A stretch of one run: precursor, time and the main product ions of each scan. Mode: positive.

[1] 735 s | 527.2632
| Product m/z | height |
| ---: | ---: |
| 143.975 | 763 |
| 155.085 | 697 |
| 194.148 | 684 |
| 204.970 | 671 |
| 247.843 | 934 |
| 251.105 | 724 |
| 257.182 | 724 |
| 260.951 | 658 |
| 275.209 | 711 |
| 301.135 | 671 |
| 320.074 | 684 |
| 331.268 | 658 |
| 335.169 | 763 |
| 368.747 | 658 |
| 395.467 | 921 |
| 443.021 | 763 |
| 465.867 | 697 |
| 525.299 | 1000 |

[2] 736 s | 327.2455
| Product m/z | height |
| ---: | ---: |
| 97.100 | 411 |
| 109.098 | 464 |
| 171.865 | 530 |
| 172.861 | 417 |
| 177.996 | 327 |
| 186.225 | 1000 |
| 186.924 | 369 |
| 187.231 | 369 |
| 188.169 | 327 |
| 190.867 | 744 |
| 197.815 | 393 |
| 199.872 | 417 |
| 200.862 | 637 |
| 208.931 | 381 |
| 210.010 | 452 |
| 236.876 | 446 |
| 246.862 | 375 |
| 264.898 | 333 |

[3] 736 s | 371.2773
| Product m/z | height |
| ---: | ---: |
| 95.087 | 66 |
| 103.129 | 26 |
| 109.103 | 28 |
| 113.964 | 43 |
| 135.041 | 32 |
| 149.051 | 40 |
| 172.012 | 49 |
| 192.870 | 31 |
| 201.865 | 28 |
| 205.852 | 28 |
| 218.862 | 29 |
| 266.992 | 37 |
| 285.012 | 52 |
| 324.325 | 1000 |
| 325.336 | 222 |
| 369.368 | 28 |
| 369.397 | 28 |
| 371.278 | 371 |

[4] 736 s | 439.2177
| Product m/z | height |
| ---: | ---: |
| 95.087 | 93 |
| 142.060 | 108 |
| 155.065 | 88 |
| 164.991 | 91 |
| 165.015 | 88 |
| 167.108 | 133 |
| 200.051 | 91 |
| 207.022 | 108 |
| 210.018 | 97 |
| 263.905 | 99 |
| 283.827 | 89 |
| 306.088 | 91 |
| 315.120 | 498 |
| 332.876 | 110 |
| 335.041 | 115 |
| 403.004 | 105 |
| 412.930 | 89 |
| 439.217 | 1000 |

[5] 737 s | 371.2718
| Product m/z | height |
| ---: | ---: |
| 95.087 | 37 |
| 125.965 | 48 |
| 127.979 | 40 |
| 131.973 | 58 |
| 156.010 | 36 |
| 182.027 | 38 |
| 186.019 | 48 |
| 201.862 | 50 |
| 225.050 | 68 |
| 266.999 | 76 |
| 282.051 | 48 |
| 285.012 | 47 |
| 290.120 | 38 |
| 311.062 | 38 |
| 324.328 | 1000 |
| 325.328 | 281 |
| 326.358 | 43 |
| 371.277 | 761 |

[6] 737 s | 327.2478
| Product m/z | height |
| ---: | ---: |
| 95.085 | 44 |
| 174.125 | 29 |
| 244.847 | 31 |
| 245.870 | 48 |
| 246.861 | 82 |
| 263.875 | 34 |
| 264.874 | 76 |
| 267.266 | 50 |
| 271.146 | 34 |
| 275.234 | 35 |
| 281.888 | 31 |
| 285.282 | 304 |
| 286.177 | 42 |
| 286.275 | 34 |
| 303.300 | 56 |
| 304.187 | 96 |
| 305.184 | 39 |
| 327.250 | 1000 |

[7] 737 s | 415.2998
| Product m/z | height |
| ---: | ---: |
| 97.098 | 37 |
| 119.087 | 100 |
| 135.081 | 43 |
| 187.032 | 37 |
| 198.975 | 34 |
| 200.050 | 38 |
| 204.091 | 40 |
| 208.948 | 36 |
| 238.006 | 57 |
| 281.229 | 46 |
| 283.260 | 51 |
| 301.067 | 119 |
| 302.080 | 67 |
| 320.934 | 43 |
| 350.171 | 36 |
| 396.452 | 40 |
| 413.188 | 36 |
| 415.302 | 1000 |

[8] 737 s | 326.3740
| Product m/z | height |
| ---: | ---: |
| 95.085 | 166 |
| 103.079 | 51 |
| 107.089 | 50 |
| 110.101 | 50 |
| 165.996 | 50 |
| 173.888 | 57 |
| 175.049 | 75 |
| 186.219 | 582 |
| 187.221 | 85 |
| 189.880 | 94 |
| 190.876 | 113 |
| 208.882 | 50 |
| 223.111 | 64 |
| 223.913 | 50 |
| 225.840 | 56 |
| 286.172 | 50 |
| 304.182 | 180 |
| 326.375 | 1000 |

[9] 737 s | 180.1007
| Product m/z | height |
| ---: | ---: |
| 95.902 | 86 |
| 96.894 | 128 |
| 96.976 | 118 |
| 97.969 | 1000 |
| 98.896 | 97 |
| 98.936 | 85 |
| 100.934 | 171 |
| 108.962 | 123 |
| 111.967 | 151 |
| 113.966 | 291 |
| 115.979 | 318 |
| 117.948 | 134 |
| 118.945 | 188 |
| 128.937 | 186 |
| 131.967 | 82 |
| 132.959 | 92 |
| 145.984 | 78 |
| 153.971 | 83 |

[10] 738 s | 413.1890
| Product m/z | height |
| ---: | ---: |
| 95.084 | 161 |
| 107.086 | 134 |
| 119.088 | 230 |
| 153.052 | 481 |
| 155.003 | 134 |
| 156.016 | 160 |
| 162.003 | 125 |
| 182.028 | 117 |
| 254.108 | 131 |
| 260.103 | 163 |
| 283.271 | 122 |
| 285.086 | 222 |
| 301.064 | 1000 |
| 302.068 | 229 |
| 315.839 | 124 |
| 371.179 | 211 |
| 372.171 | 186 |
| 413.193 | 321 |

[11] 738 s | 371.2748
| Product m/z | height |
| ---: | ---: |
| 95.089 | 86 |
| 109.103 | 84 |
| 131.930 | 63 |
| 155.010 | 100 |
| 156.005 | 63 |
| 176.022 | 75 |
| 182.023 | 91 |
| 196.011 | 66 |
| 201.858 | 68 |
| 207.020 | 70 |
| 281.141 | 67 |
| 283.258 | 110 |
| 285.011 | 67 |
| 324.325 | 1000 |
| 324.389 | 68 |
| 325.334 | 426 |
| 369.382 | 69 |
| 371.274 | 664 |

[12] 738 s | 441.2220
| Product m/z | height |
| ---: | ---: |
| 98.061 | 155 |
| 127.112 | 250 |
| 162.126 | 160 |
| 162.995 | 188 |
| 167.103 | 491 |
| 171.007 | 213 |
| 183.100 | 176 |
| 294.883 | 146 |
| 315.119 | 1000 |
| 316.154 | 215 |
| 329.063 | 162 |
| 330.141 | 144 |
| 352.185 | 197 |
| 352.217 | 192 |
| 363.100 | 153 |
| 410.974 | 160 |
| 439.220 | 347 |
| 441.220 | 333 |

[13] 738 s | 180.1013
| Product m/z | height |
| ---: | ---: |
| 95.972 | 208 |
| 96.913 | 68 |
| 96.976 | 190 |
| 97.968 | 1000 |
| 98.895 | 104 |
| 98.939 | 60 |
| 98.956 | 61 |
| 99.935 | 154 |
| 100.929 | 67 |
| 103.027 | 89 |
| 109.112 | 76 |
| 113.962 | 299 |
| 114.929 | 70 |
| 115.071 | 67 |
| 115.979 | 196 |
| 118.939 | 117 |
| 128.933 | 106 |
| 132.998 | 60 |

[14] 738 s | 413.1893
| Product m/z | height |
| ---: | ---: |
| 116.070 | 504 |
| 119.085 | 545 |
| 132.987 | 187 |
| 153.051 | 333 |
| 158.964 | 234 |
| 169.022 | 150 |
| 174.006 | 288 |
| 218.880 | 152 |
| 240.920 | 206 |
| 297.292 | 159 |
| 301.068 | 1000 |
| 301.101 | 266 |
| 303.085 | 242 |
| 352.211 | 150 |
| 354.331 | 307 |
| 356.151 | 152 |
| 374.187 | 150 |
| 413.195 | 423 |

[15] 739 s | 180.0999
| Product m/z | height |
| ---: | ---: |
| 95.975 | 259 |
| 96.900 | 181 |
| 96.972 | 194 |
| 97.968 | 1000 |
| 98.901 | 90 |
| 99.934 | 274 |
| 100.931 | 128 |
| 110.087 | 97 |
| 113.964 | 204 |
| 117.944 | 192 |
| 118.943 | 156 |
| 118.978 | 78 |
| 125.939 | 77 |
| 126.972 | 78 |
| 127.963 | 97 |
| 127.989 | 116 |
| 132.960 | 90 |
| 152.059 | 110 |

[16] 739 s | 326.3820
| Product m/z | height |
| ---: | ---: |
| 95.086 | 248 |
| 127.123 | 81 |
| 145.099 | 122 |
| 170.876 | 84 |
| 171.864 | 100 |
| 172.861 | 130 |
| 186.224 | 351 |
| 187.224 | 180 |
| 189.875 | 104 |
| 190.873 | 320 |
| 202.872 | 115 |
| 207.885 | 84 |
| 218.869 | 80 |
| 226.888 | 71 |
| 246.861 | 74 |
| 259.105 | 76 |
| 284.297 | 78 |
| 326.378 | 1000 |

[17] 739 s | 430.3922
| Product m/z | height |
| ---: | ---: |
| 119.085 | 95 |
| 133.100 | 58 |
| 135.085 | 90 |
| 149.025 | 47 |
| 153.089 | 72 |
| 174.014 | 55 |
| 186.122 | 53 |
| 228.230 | 89 |
| 231.077 | 46 |
| 249.032 | 44 |
| 297.286 | 46 |
| 309.273 | 45 |
| 309.298 | 59 |
| 311.292 | 1000 |
| 312.293 | 375 |
| 312.329 | 81 |
| 313.297 | 47 |
| 370.164 | 48 |

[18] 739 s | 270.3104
| Product m/z | height |
| ---: | ---: |
| 95.085 | 85 |
| 97.099 | 54 |
| 97.967 | 36 |
| 102.090 | 163 |
| 107.089 | 65 |
| 116.102 | 82 |
| 117.959 | 41 |
| 124.966 | 40 |
| 130.119 | 35 |
| 130.958 | 49 |
| 133.970 | 38 |
| 136.062 | 52 |
| 149.032 | 37 |
| 172.171 | 48 |
| 183.117 | 40 |
| 228.231 | 1000 |
| 229.236 | 103 |
| 244.806 | 34 |

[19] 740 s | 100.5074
| Product m/z | height |
| ---: | ---: |
| 95.954 | 1000 |
| 97.932 | 937 |

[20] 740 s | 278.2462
| Product m/z | height |
| ---: | ---: |
| 95.086 | 627 |
| 97.972 | 163 |
| 100.076 | 210 |
| 105.067 | 152 |
| 109.102 | 142 |
| 111.979 | 155 |
| 113.961 | 161 |
| 119.083 | 131 |
| 121.027 | 287 |
| 123.115 | 135 |
| 131.097 | 155 |
| 133.097 | 148 |
| 133.979 | 133 |
| 135.118 | 155 |
| 144.992 | 157 |
| 145.097 | 165 |
| 149.024 | 1000 |
| 150.030 | 234 |

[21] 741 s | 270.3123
| Product m/z | height |
| ---: | ---: |
| 95.084 | 206 |
| 97.061 | 100 |
| 116.108 | 199 |
| 116.964 | 133 |
| 121.105 | 91 |
| 121.124 | 78 |
| 128.890 | 81 |
| 128.945 | 87 |
| 130.980 | 102 |
| 143.080 | 118 |
| 158.970 | 74 |
| 162.095 | 73 |
| 170.982 | 69 |
| 172.864 | 88 |
| 174.901 | 85 |
| 190.909 | 87 |
| 228.231 | 1000 |
| 229.229 | 152 |

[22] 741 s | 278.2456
| Product m/z | height |
| ---: | ---: |
| 95.086 | 1000 |
| 97.100 | 112 |
| 100.074 | 259 |
| 105.069 | 172 |
| 106.074 | 114 |
| 107.087 | 445 |
| 109.099 | 432 |
| 110.108 | 115 |
| 115.962 | 109 |
| 117.070 | 104 |
| 119.080 | 210 |
| 121.099 | 177 |
| 123.081 | 123 |
| 123.113 | 242 |
| 126.967 | 105 |
| 131.085 | 104 |
| 135.111 | 104 |
| 149.024 | 574 |

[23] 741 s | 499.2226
| Product m/z | height |
| ---: | ---: |
| 115.963 | 80 |
| 136.122 | 83 |
| 171.157 | 87 |
| 175.094 | 88 |
| 189.015 | 125 |
| 288.982 | 81 |
| 297.096 | 81 |
| 301.139 | 178 |
| 301.170 | 92 |
| 367.166 | 94 |
| 424.281 | 98 |
| 425.228 | 1000 |
| 426.237 | 306 |
| 426.269 | 163 |
| 481.193 | 90 |
| 481.233 | 127 |
| 482.231 | 95 |
| 491.359 | 88 |

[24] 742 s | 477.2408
| Product m/z | height |
| ---: | ---: |
| 109.068 | 172 |
| 109.099 | 90 |
| 111.078 | 64 |
| 113.019 | 84 |
| 115.964 | 67 |
| 125.097 | 302 |
| 126.097 | 65 |
| 135.080 | 324 |
| 149.023 | 1000 |
| 150.026 | 228 |
| 153.092 | 435 |
| 163.081 | 108 |
| 181.083 | 335 |
| 182.086 | 74 |
| 199.098 | 150 |
| 201.082 | 90 |
| 246.951 | 60 |
| 325.851 | 64 |

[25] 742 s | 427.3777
| Product m/z | height |
| ---: | ---: |
| 95.086 | 98 |
| 111.114 | 157 |
| 121.104 | 185 |
| 130.978 | 86 |
| 139.112 | 333 |
| 185.116 | 85 |
| 188.016 | 97 |
| 189.019 | 93 |
| 203.132 | 159 |
| 233.195 | 88 |
| 235.864 | 128 |
| 309.277 | 122 |
| 311.294 | 858 |
| 324.329 | 1000 |
| 325.334 | 342 |
| 349.167 | 78 |
| 370.145 | 75 |
| 386.148 | 130 |

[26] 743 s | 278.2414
| Product m/z | height |
| ---: | ---: |
| 95.086 | 993 |
| 105.068 | 232 |
| 107.083 | 143 |
| 109.104 | 394 |
| 117.069 | 164 |
| 121.025 | 129 |
| 121.100 | 143 |
| 123.118 | 138 |
| 131.084 | 136 |
| 135.115 | 176 |
| 140.106 | 134 |
| 140.133 | 149 |
| 149.023 | 1000 |
| 160.987 | 138 |
| 169.025 | 144 |
| 169.119 | 124 |
| 170.023 | 121 |
| 214.108 | 114 |

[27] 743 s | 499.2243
| Product m/z | height |
| ---: | ---: |
| 149.137 | 82 |
| 221.068 | 87 |
| 222.950 | 88 |
| 244.900 | 94 |
| 256.934 | 125 |
| 295.223 | 81 |
| 301.141 | 137 |
| 305.783 | 85 |
| 313.103 | 112 |
| 327.109 | 85 |
| 327.274 | 121 |
| 355.828 | 169 |
| 369.090 | 133 |
| 391.787 | 136 |
| 425.229 | 1000 |
| 426.234 | 263 |
| 481.221 | 306 |
| 482.218 | 279 |

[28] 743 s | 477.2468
| Product m/z | height |
| ---: | ---: |
| 107.084 | 90 |
| 109.062 | 148 |
| 111.079 | 104 |
| 119.956 | 125 |
| 125.092 | 88 |
| 135.074 | 114 |
| 149.022 | 1000 |
| 153.094 | 119 |
| 163.076 | 171 |
| 164.990 | 85 |
| 171.101 | 100 |
| 181.081 | 122 |
| 199.091 | 137 |
| 208.864 | 89 |
| 276.908 | 122 |
| 331.896 | 94 |
| 401.343 | 89 |
| 411.981 | 104 |

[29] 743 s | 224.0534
| Product m/z | height |
| ---: | ---: |
| 95.972 | 77 |
| 96.936 | 197 |
| 96.971 | 76 |
| 97.969 | 1000 |
| 98.971 | 105 |
| 99.967 | 87 |
| 113.962 | 310 |
| 114.965 | 129 |
| 116.972 | 214 |
| 117.976 | 76 |
| 118.940 | 116 |
| 126.966 | 305 |
| 127.974 | 209 |
| 136.024 | 78 |
| 141.923 | 77 |
| 141.957 | 76 |
| 167.991 | 328 |
| 191.000 | 182 |

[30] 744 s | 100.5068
| Product m/z | height |
| ---: | ---: |
| 94.937 | 1000 |
| 98.956 | 682 |

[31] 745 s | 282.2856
| Product m/z | height |
| ---: | ---: |
| 95.085 | 1000 |
| 97.066 | 254 |
| 97.100 | 752 |
| 100.077 | 157 |
| 107.088 | 396 |
| 109.100 | 414 |
| 111.077 | 189 |
| 111.118 | 118 |
| 119.088 | 209 |
| 121.099 | 248 |
| 133.098 | 143 |
| 135.114 | 170 |
| 150.022 | 189 |
| 172.866 | 123 |
| 172.992 | 137 |
| 173.014 | 130 |
| 183.013 | 120 |
| 200.861 | 152 |

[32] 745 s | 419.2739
| Product m/z | height |
| ---: | ---: |
| 122.086 | 76 |
| 132.104 | 104 |
| 133.114 | 98 |
| 142.058 | 97 |
| 143.105 | 91 |
| 149.025 | 162 |
| 165.024 | 69 |
| 181.015 | 128 |
| 268.910 | 69 |
| 274.993 | 86 |
| 284.296 | 125 |
| 312.295 | 209 |
| 331.160 | 88 |
| 333.773 | 69 |
| 343.813 | 84 |
| 357.191 | 102 |
| 417.268 | 74 |
| 419.278 | 1000 |

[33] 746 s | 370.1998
| Product m/z | height |
| ---: | ---: |
| 95.050 | 56 |
| 95.087 | 191 |
| 106.084 | 147 |
| 110.059 | 195 |
| 142.974 | 72 |
| 146.067 | 52 |
| 149.021 | 819 |
| 158.097 | 81 |
| 201.862 | 77 |
| 205.867 | 55 |
| 223.871 | 81 |
| 225.986 | 62 |
| 245.029 | 52 |
| 285.006 | 66 |
| 311.295 | 175 |
| 324.324 | 1000 |
| 325.330 | 352 |
| 368.422 | 106 |

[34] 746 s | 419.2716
| Product m/z | height |
| ---: | ---: |
| 100.970 | 68 |
| 105.064 | 104 |
| 113.965 | 88 |
| 115.955 | 83 |
| 129.931 | 87 |
| 131.083 | 67 |
| 139.073 | 72 |
| 142.058 | 74 |
| 149.018 | 132 |
| 159.969 | 66 |
| 164.924 | 67 |
| 201.023 | 65 |
| 245.970 | 69 |
| 293.139 | 94 |
| 305.953 | 71 |
| 417.277 | 140 |
| 417.343 | 74 |
| 419.277 | 1000 |

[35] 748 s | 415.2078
| Product m/z | height |
| ---: | ---: |
| 119.085 | 1000 |
| 121.066 | 230 |
| 132.098 | 168 |
| 133.087 | 177 |
| 149.024 | 268 |
| 155.063 | 221 |
| 165.087 | 134 |
| 181.011 | 137 |
| 189.015 | 145 |
| 284.326 | 161 |
| 297.276 | 233 |
| 301.075 | 257 |
| 303.080 | 541 |
| 304.082 | 177 |
| 311.281 | 156 |
| 348.128 | 228 |
| 372.160 | 244 |
| 413.184 | 141 |

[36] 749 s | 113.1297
| Product m/z | height |
| ---: | ---: |
| 94.946 | 147 |
| 97.009 | 424 |
| 97.957 | 221 |
| 98.005 | 253 |
| 98.935 | 129 |
| 98.960 | 871 |
| 100.953 | 516 |
| 101.950 | 571 |
| 102.951 | 373 |
| 103.945 | 1000 |
| 104.018 | 212 |
| 104.959 | 198 |
| 107.013 | 235 |
| 107.946 | 502 |
| 108.949 | 267 |
| 109.940 | 203 |

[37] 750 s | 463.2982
| Product m/z | height |
| ---: | ---: |
| 111.042 | 914 |
| 111.083 | 714 |
| 129.145 | 524 |
| 135.114 | 600 |
| 149.022 | 1000 |
| 156.072 | 543 |
| 157.996 | 543 |
| 203.060 | 885 |
| 215.083 | 533 |
| 262.120 | 562 |
| 263.097 | 571 |
| 281.057 | 800 |
| 313.284 | 543 |
| 337.160 | 638 |
| 339.212 | 743 |
| 363.901 | 638 |
| 377.196 | 619 |
| 461.293 | 714 |

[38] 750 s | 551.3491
| Product m/z | height |
| ---: | ---: |
| 101.059 | 644 |
| 131.051 | 685 |
| 166.947 | 753 |
| 197.059 | 658 |
| 211.113 | 671 |
| 246.859 | 671 |
| 251.007 | 671 |
| 277.220 | 699 |
| 322.867 | 644 |
| 340.841 | 685 |
| 342.927 | 712 |
| 363.057 | 794 |
| 370.016 | 1000 |
| 375.237 | 808 |
| 382.291 | 685 |
| 389.204 | 630 |
| 408.411 | 767 |
| 549.392 | 904 |

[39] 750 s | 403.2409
| Product m/z | height |
| ---: | ---: |
| 107.084 | 142 |
| 122.043 | 130 |
| 125.096 | 378 |
| 137.134 | 73 |
| 141.131 | 102 |
| 149.022 | 1000 |
| 150.028 | 156 |
| 218.958 | 94 |
| 242.149 | 71 |
| 279.067 | 87 |
| 283.265 | 348 |
| 283.303 | 110 |
| 284.263 | 106 |
| 284.289 | 75 |
| 312.301 | 87 |
| 336.802 | 78 |
| 348.177 | 71 |
| 401.297 | 83 |

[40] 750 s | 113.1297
| Product m/z | height |
| ---: | ---: |
| 98.012 | 125 |
| 98.962 | 765 |
| 99.947 | 396 |
| 100.955 | 1000 |
| 101.950 | 637 |
| 102.944 | 443 |
| 103.943 | 423 |
| 104.015 | 167 |
| 104.940 | 185 |
| 104.960 | 113 |
| 106.965 | 134 |
| 107.057 | 125 |
| 107.939 | 283 |
| 109.944 | 182 |
| 110.940 | 113 |

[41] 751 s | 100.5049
| Product m/z | height |
| ---: | ---: |
| 95.009 | 1000 |
| 97.925 | 635 |
| 97.965 | 731 |
| 98.961 | 827 |
| 98.982 | 866 |

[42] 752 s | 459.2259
| Product m/z | height |
| ---: | ---: |
| 121.065 | 718 |
| 122.072 | 545 |
| 147.079 | 641 |
| 149.018 | 1000 |
| 156.074 | 378 |
| 169.045 | 359 |
| 181.093 | 660 |
| 201.181 | 372 |
| 235.027 | 545 |
| 237.123 | 397 |
| 247.196 | 949 |
| 247.227 | 718 |
| 248.224 | 545 |
| 284.269 | 372 |
| 313.160 | 487 |
| 320.151 | 378 |
| 457.263 | 513 |
| 457.333 | 673 |

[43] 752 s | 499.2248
| Product m/z | height |
| ---: | ---: |
| 133.081 | 85 |
| 189.008 | 127 |
| 203.063 | 135 |
| 273.101 | 80 |
| 288.905 | 88 |
| 291.227 | 104 |
| 301.153 | 291 |
| 313.103 | 160 |
| 314.106 | 91 |
| 340.818 | 84 |
| 358.157 | 84 |
| 369.098 | 116 |
| 425.233 | 1000 |
| 426.237 | 140 |
| 451.219 | 154 |
| 481.221 | 323 |
| 496.830 | 105 |
| 497.331 | 116 |

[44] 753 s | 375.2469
| Product m/z | height |
| ---: | ---: |
| 97.966 | 69 |
| 104.074 | 52 |
| 111.042 | 101 |
| 136.076 | 64 |
| 149.021 | 74 |
| 154.006 | 60 |
| 156.030 | 51 |
| 185.088 | 69 |
| 187.070 | 64 |
| 226.110 | 58 |
| 231.097 | 60 |
| 236.919 | 53 |
| 241.923 | 56 |
| 249.109 | 117 |
| 255.233 | 60 |
| 280.261 | 56 |
| 373.277 | 51 |
| 375.251 | 1000 |

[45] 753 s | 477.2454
| Product m/z | height |
| ---: | ---: |
| 99.006 | 116 |
| 110.071 | 77 |
| 149.022 | 1000 |
| 150.022 | 94 |
| 153.092 | 196 |
| 181.084 | 342 |
| 199.087 | 101 |
| 263.835 | 74 |
| 276.022 | 83 |
| 309.937 | 86 |
| 331.884 | 110 |
| 334.814 | 97 |
| 381.114 | 89 |
| 384.229 | 76 |
| 388.179 | 119 |
| 419.098 | 83 |
| 441.373 | 85 |
| 475.312 | 88 |

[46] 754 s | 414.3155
| Product m/z | height |
| ---: | ---: |
| 116.068 | 140 |
| 119.084 | 336 |
| 121.064 | 1000 |
| 147.076 | 222 |
| 149.026 | 143 |
| 165.084 | 354 |
| 172.032 | 138 |
| 194.074 | 135 |
| 209.122 | 220 |
| 220.858 | 140 |
| 247.203 | 222 |
| 255.128 | 143 |
| 276.078 | 140 |
| 303.092 | 204 |
| 304.164 | 146 |
| 305.000 | 206 |
| 323.268 | 164 |
| 372.180 | 185 |

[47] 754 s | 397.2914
| Product m/z | height |
| ---: | ---: |
| 121.063 | 1000 |
| 122.070 | 164 |
| 166.093 | 148 |
| 167.139 | 151 |
| 184.046 | 151 |
| 201.870 | 148 |
| 212.894 | 156 |
| 220.858 | 151 |
| 244.888 | 158 |
| 247.212 | 156 |
| 274.945 | 153 |
| 296.295 | 161 |
| 305.289 | 179 |
| 311.303 | 223 |
| 318.171 | 190 |
| 335.145 | 213 |
| 365.883 | 151 |
| 370.213 | 164 |

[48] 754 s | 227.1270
| Product m/z | height |
| ---: | ---: |
| 97.973 | 366 |
| 98.962 | 199 |
| 100.933 | 336 |
| 101.064 | 181 |
| 101.947 | 206 |
| 102.093 | 226 |
| 113.963 | 211 |
| 116.971 | 1000 |
| 117.929 | 166 |
| 118.942 | 326 |
| 118.968 | 350 |
| 119.965 | 249 |
| 126.966 | 558 |
| 127.974 | 300 |
| 128.943 | 298 |
| 128.959 | 383 |
| 129.948 | 153 |
| 163.949 | 204 |

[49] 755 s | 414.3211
| Product m/z | height |
| ---: | ---: |
| 119.090 | 530 |
| 121.064 | 1000 |
| 133.091 | 120 |
| 135.081 | 186 |
| 139.069 | 134 |
| 147.090 | 195 |
| 149.133 | 168 |
| 158.109 | 123 |
| 165.013 | 127 |
| 165.087 | 120 |
| 165.099 | 130 |
| 171.986 | 132 |
| 196.873 | 134 |
| 205.025 | 136 |
| 219.994 | 198 |
| 247.200 | 302 |
| 297.916 | 134 |
| 306.688 | 141 |

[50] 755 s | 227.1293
| Product m/z | height |
| ---: | ---: |
| 97.060 | 189 |
| 97.971 | 412 |
| 98.960 | 260 |
| 100.935 | 227 |
| 113.960 | 197 |
| 116.972 | 757 |
| 117.931 | 172 |
| 117.980 | 850 |
| 118.941 | 661 |
| 118.965 | 339 |
| 126.967 | 1000 |
| 127.973 | 352 |
| 128.950 | 575 |
| 129.975 | 210 |
| 130.957 | 204 |
| 136.954 | 200 |
| 140.984 | 193 |
| 141.956 | 200 |

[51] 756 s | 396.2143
| Product m/z | height |
| ---: | ---: |
| 116.963 | 319 |
| 121.064 | 363 |
| 149.021 | 296 |
| 166.020 | 406 |
| 186.028 | 306 |
| 188.017 | 231 |
| 254.061 | 252 |
| 259.055 | 265 |
| 309.279 | 267 |
| 324.152 | 193 |
| 324.184 | 262 |
| 327.176 | 224 |
| 335.165 | 1000 |
| 336.167 | 337 |
| 336.186 | 306 |
| 337.182 | 882 |
| 353.178 | 193 |
| 355.194 | 841 |

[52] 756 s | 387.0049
| Product m/z | height |
| ---: | ---: |
| 116.052 | 571 |
| 128.145 | 100 |
| 172.115 | 555 |
| 173.119 | 138 |
| 174.105 | 85 |
| 201.941 | 205 |
| 203.939 | 79 |
| 211.929 | 81 |
| 224.066 | 78 |
| 310.164 | 109 |
| 312.159 | 89 |
| 344.141 | 1000 |
| 345.146 | 233 |
| 346.141 | 341 |
| 347.151 | 150 |
| 362.240 | 76 |
| 385.292 | 264 |
| 387.009 | 712 |

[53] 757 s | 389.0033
| Product m/z | height |
| ---: | ---: |
| 95.088 | 106 |
| 116.051 | 1000 |
| 149.025 | 113 |
| 168.043 | 139 |
| 172.119 | 161 |
| 198.035 | 112 |
| 201.940 | 187 |
| 203.942 | 149 |
| 207.032 | 176 |
| 211.931 | 189 |
| 223.062 | 274 |
| 225.041 | 331 |
| 226.047 | 118 |
| 228.072 | 112 |
| 299.065 | 153 |
| 308.171 | 123 |
| 346.139 | 296 |
| 387.202 | 125 |

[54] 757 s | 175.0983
| Product m/z | height |
| ---: | ---: |
| 94.896 | 158 |
| 96.935 | 158 |
| 108.958 | 173 |
| 111.082 | 180 |
| 113.965 | 374 |
| 116.967 | 187 |
| 116.983 | 173 |
| 118.987 | 173 |
| 131.930 | 1000 |
| 132.005 | 336 |
| 133.926 | 444 |
| 144.977 | 192 |
| 145.992 | 170 |
| 149.940 | 161 |
| 154.003 | 241 |
| 155.009 | 163 |
| 159.970 | 173 |
| 172.013 | 208 |

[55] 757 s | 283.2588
| Product m/z | height |
| ---: | ---: |
| 95.085 | 1000 |
| 97.066 | 509 |
| 97.100 | 711 |
| 98.959 | 174 |
| 105.067 | 169 |
| 107.087 | 375 |
| 109.099 | 481 |
| 111.077 | 214 |
| 113.964 | 214 |
| 115.961 | 253 |
| 121.098 | 242 |
| 125.093 | 375 |
| 153.122 | 178 |
| 155.008 | 150 |
| 164.993 | 216 |
| 200.873 | 204 |
| 202.043 | 153 |
| 240.275 | 286 |

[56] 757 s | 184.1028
| Product m/z | height |
| ---: | ---: |
| 97.968 | 1000 |
| 98.963 | 54 |
| 99.942 | 37 |
| 100.932 | 56 |
| 113.965 | 255 |
| 115.980 | 40 |
| 116.971 | 197 |
| 117.946 | 32 |
| 117.982 | 67 |
| 118.943 | 109 |
| 125.979 | 33 |
| 126.967 | 113 |
| 127.976 | 57 |
| 128.936 | 74 |
| 131.975 | 37 |
| 132.957 | 46 |
| 141.958 | 132 |
| 159.971 | 33 |

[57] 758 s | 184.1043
| Product m/z | height |
| ---: | ---: |
| 96.939 | 133 |
| 96.973 | 58 |
| 97.968 | 1000 |
| 98.961 | 108 |
| 98.972 | 116 |
| 99.936 | 120 |
| 100.932 | 281 |
| 113.961 | 311 |
| 116.970 | 359 |
| 117.944 | 127 |
| 118.942 | 195 |
| 118.972 | 63 |
| 125.968 | 74 |
| 126.965 | 462 |
| 127.972 | 158 |
| 128.937 | 112 |
| 131.970 | 105 |
| 158.936 | 59 |

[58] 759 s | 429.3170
| Product m/z | height |
| ---: | ---: |
| 116.050 | 59 |
| 121.105 | 49 |
| 131.970 | 52 |
| 139.113 | 102 |
| 169.085 | 94 |
| 185.115 | 45 |
| 195.945 | 47 |
| 203.125 | 82 |
| 258.057 | 47 |
| 297.283 | 37 |
| 307.175 | 42 |
| 309.272 | 65 |
| 311.291 | 643 |
| 311.326 | 181 |
| 312.293 | 138 |
| 324.161 | 45 |
| 386.140 | 42 |
| 429.319 | 1000 |

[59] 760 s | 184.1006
| Product m/z | height |
| ---: | ---: |
| 96.936 | 102 |
| 96.972 | 61 |
| 97.968 | 1000 |
| 98.959 | 47 |
| 99.938 | 110 |
| 100.934 | 129 |
| 101.953 | 55 |
| 102.949 | 44 |
| 113.962 | 195 |
| 116.972 | 322 |
| 117.975 | 70 |
| 118.942 | 179 |
| 118.966 | 98 |
| 121.064 | 45 |
| 126.967 | 490 |
| 127.974 | 60 |
| 128.935 | 76 |
| 141.960 | 62 |

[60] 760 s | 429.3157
| Product m/z | height |
| ---: | ---: |
| 95.091 | 19 |
| 97.100 | 28 |
| 119.084 | 45 |
| 121.099 | 31 |
| 139.110 | 54 |
| 176.030 | 24 |
| 185.118 | 30 |
| 208.914 | 19 |
| 284.074 | 26 |
| 311.293 | 335 |
| 312.306 | 51 |
| 317.098 | 36 |
| 338.112 | 23 |
| 351.191 | 22 |
| 352.208 | 21 |
| 353.200 | 27 |
| 361.899 | 21 |
| 429.317 | 1000 |

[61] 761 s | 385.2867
| Product m/z | height |
| ---: | ---: |
| 103.038 | 55 |
| 172.019 | 71 |
| 188.013 | 71 |
| 209.048 | 61 |
| 212.020 | 110 |
| 213.046 | 60 |
| 249.047 | 53 |
| 278.994 | 52 |
| 295.912 | 54 |
| 297.284 | 86 |
| 308.169 | 52 |
| 327.185 | 67 |
| 344.140 | 162 |
| 345.145 | 140 |
| 346.144 | 88 |
| 350.190 | 60 |
| 368.200 | 52 |
| 385.292 | 1000 |

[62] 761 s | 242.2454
| Product m/z | height |
| ---: | ---: |
| 96.086 | 205 |
| 102.093 | 467 |
| 112.959 | 514 |
| 113.961 | 222 |
| 114.955 | 1000 |
| 115.980 | 264 |
| 116.111 | 257 |
| 116.954 | 353 |
| 128.028 | 158 |
| 128.966 | 227 |
| 130.970 | 605 |
| 132.961 | 237 |
| 154.977 | 148 |
| 155.957 | 170 |
| 156.078 | 173 |
| 178.958 | 227 |
| 183.002 | 151 |
| 207.035 | 173 |

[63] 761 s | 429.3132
| Product m/z | height |
| ---: | ---: |
| 121.100 | 33 |
| 142.998 | 26 |
| 149.019 | 35 |
| 169.081 | 27 |
| 185.119 | 24 |
| 185.144 | 23 |
| 186.023 | 25 |
| 186.118 | 36 |
| 189.014 | 45 |
| 244.895 | 22 |
| 263.143 | 25 |
| 285.130 | 22 |
| 311.290 | 248 |
| 312.322 | 59 |
| 317.096 | 84 |
| 344.348 | 21 |
| 369.159 | 21 |
| 429.317 | 1000 |

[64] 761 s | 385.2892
| Product m/z | height |
| ---: | ---: |
| 95.088 | 52 |
| 115.975 | 60 |
| 116.051 | 83 |
| 130.964 | 47 |
| 142.943 | 48 |
| 218.882 | 51 |
| 238.939 | 49 |
| 275.107 | 65 |
| 303.173 | 60 |
| 308.150 | 49 |
| 325.145 | 68 |
| 326.128 | 52 |
| 343.134 | 61 |
| 344.146 | 108 |
| 345.143 | 129 |
| 346.143 | 55 |
| 369.178 | 60 |
| 385.290 | 1000 |

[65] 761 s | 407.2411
| Product m/z | height |
| ---: | ---: |
| 96.094 | 59 |
| 111.079 | 230 |
| 120.966 | 52 |
| 129.092 | 152 |
| 149.022 | 1000 |
| 150.024 | 152 |
| 167.020 | 57 |
| 167.033 | 65 |
| 177.106 | 71 |
| 181.045 | 59 |
| 188.020 | 54 |
| 195.117 | 54 |
| 219.869 | 62 |
| 244.855 | 54 |
| 298.036 | 56 |
| 397.281 | 54 |
| 405.259 | 513 |
| 405.305 | 156 |

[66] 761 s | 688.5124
| Product m/z | height |
| ---: | ---: |
| 133.088 | 1000 |
| 151.109 | 129 |
| 177.112 | 475 |
| 213.028 | 143 |
| 221.134 | 150 |
| 255.006 | 134 |
| 284.289 | 129 |
| 314.065 | 131 |
| 325.162 | 126 |
| 353.276 | 126 |
| 386.175 | 119 |
| 417.198 | 129 |
| 462.815 | 122 |
| 486.330 | 131 |
| 503.518 | 129 |
| 516.400 | 129 |
| 564.846 | 162 |
| 583.908 | 153 |

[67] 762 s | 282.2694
| Product m/z | height |
| ---: | ---: |
| 95.086 | 841 |
| 97.102 | 322 |
| 100.076 | 378 |
| 102.091 | 353 |
| 107.085 | 351 |
| 109.101 | 415 |
| 111.085 | 285 |
| 111.122 | 174 |
| 113.965 | 309 |
| 123.127 | 133 |
| 126.986 | 155 |
| 135.113 | 271 |
| 138.982 | 135 |
| 149.127 | 150 |
| 174.881 | 132 |
| 200.869 | 225 |
| 242.248 | 1000 |
| 243.246 | 265 |

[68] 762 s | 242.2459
| Product m/z | height |
| ---: | ---: |
| 95.085 | 382 |
| 97.970 | 501 |
| 102.091 | 571 |
| 103.093 | 248 |
| 112.960 | 331 |
| 114.956 | 1000 |
| 115.979 | 269 |
| 116.109 | 186 |
| 116.952 | 437 |
| 116.974 | 199 |
| 126.973 | 253 |
| 128.947 | 212 |
| 130.966 | 276 |
| 132.963 | 357 |
| 136.952 | 217 |
| 158.983 | 181 |
| 164.982 | 284 |
| 242.244 | 630 |

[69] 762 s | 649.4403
| Product m/z | height |
| ---: | ---: |
| 127.116 | 1000 |
| 149.936 | 790 |
| 271.131 | 642 |
| 355.166 | 617 |
| 370.191 | 803 |
| 380.152 | 617 |
| 388.790 | 728 |
| 404.126 | 691 |
| 447.102 | 691 |
| 451.471 | 617 |
| 470.196 | 741 |
| 485.847 | 666 |
| 486.474 | 654 |
| 494.206 | 642 |
| 500.282 | 654 |
| 516.016 | 642 |
| 554.082 | 630 |
| 610.245 | 654 |

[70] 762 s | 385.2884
| Product m/z | height |
| ---: | ---: |
| 103.056 | 58 |
| 106.094 | 54 |
| 116.056 | 56 |
| 123.060 | 51 |
| 137.141 | 56 |
| 182.028 | 73 |
| 201.937 | 55 |
| 202.047 | 54 |
| 211.063 | 74 |
| 246.803 | 67 |
| 280.178 | 53 |
| 296.848 | 52 |
| 308.160 | 73 |
| 326.175 | 71 |
| 343.149 | 102 |
| 344.148 | 82 |
| 383.406 | 56 |
| 385.293 | 1000 |

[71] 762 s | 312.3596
| Product m/z | height |
| ---: | ---: |
| 97.097 | 88 |
| 97.966 | 91 |
| 107.082 | 117 |
| 127.981 | 74 |
| 131.929 | 73 |
| 147.107 | 76 |
| 149.095 | 138 |
| 152.894 | 100 |
| 153.094 | 76 |
| 157.895 | 74 |
| 159.000 | 73 |
| 174.122 | 70 |
| 187.001 | 73 |
| 220.884 | 74 |
| 232.902 | 73 |
| 240.035 | 77 |
| 270.281 | 101 |
| 312.362 | 1000 |

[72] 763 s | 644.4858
| Product m/z | height |
| ---: | ---: |
| 99.083 | 73 |
| 100.116 | 74 |
| 113.133 | 224 |
| 117.090 | 148 |
| 133.086 | 1000 |
| 135.100 | 71 |
| 175.096 | 87 |
| 177.110 | 345 |
| 213.216 | 98 |
| 218.032 | 103 |
| 308.770 | 74 |
| 371.185 | 84 |
| 390.171 | 72 |
| 420.769 | 78 |
| 480.572 | 76 |
| 511.032 | 84 |
| 571.318 | 73 |
| 582.285 | 84 |

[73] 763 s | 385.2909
| Product m/z | height |
| ---: | ---: |
| 95.085 | 49 |
| 117.053 | 55 |
| 136.947 | 53 |
| 170.021 | 71 |
| 173.025 | 77 |
| 210.035 | 60 |
| 225.894 | 53 |
| 249.901 | 54 |
| 255.209 | 51 |
| 323.149 | 58 |
| 326.287 | 59 |
| 343.166 | 63 |
| 344.141 | 146 |
| 345.157 | 51 |
| 346.149 | 73 |
| 366.327 | 61 |
| 368.214 | 62 |
| 385.290 | 1000 |

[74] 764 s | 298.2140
| Product m/z | height |
| ---: | ---: |
| 95.049 | 53 |
| 95.085 | 137 |
| 97.067 | 103 |
| 109.051 | 54 |
| 117.960 | 55 |
| 119.069 | 69 |
| 123.119 | 71 |
| 123.969 | 57 |
| 134.095 | 1000 |
| 135.101 | 181 |
| 167.975 | 59 |
| 180.016 | 66 |
| 183.177 | 65 |
| 210.087 | 65 |
| 225.113 | 127 |
| 226.130 | 122 |
| 227.130 | 129 |
| 298.218 | 587 |

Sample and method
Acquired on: compact
Study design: Wild type and laeA regulator mutant Penicillium solitum were grown on cheese curd agar and extracted with acetonitrile. The design compares the secondary metabolite profiles of the mutant with wild type, with an uninoculated agar control.
Preparation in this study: Cultures grown on Cheese Curd Agar, extracted with acetonitrile, analysed by LC-MS/MS on a Bruker compact instrument.
Extract: acetonitrile
Run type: medium control
Medium: Cheese Curd Agar
Method: LC-MS/MS, Bruker compact
Title: 20200304 WT laeA P.solitum extracts
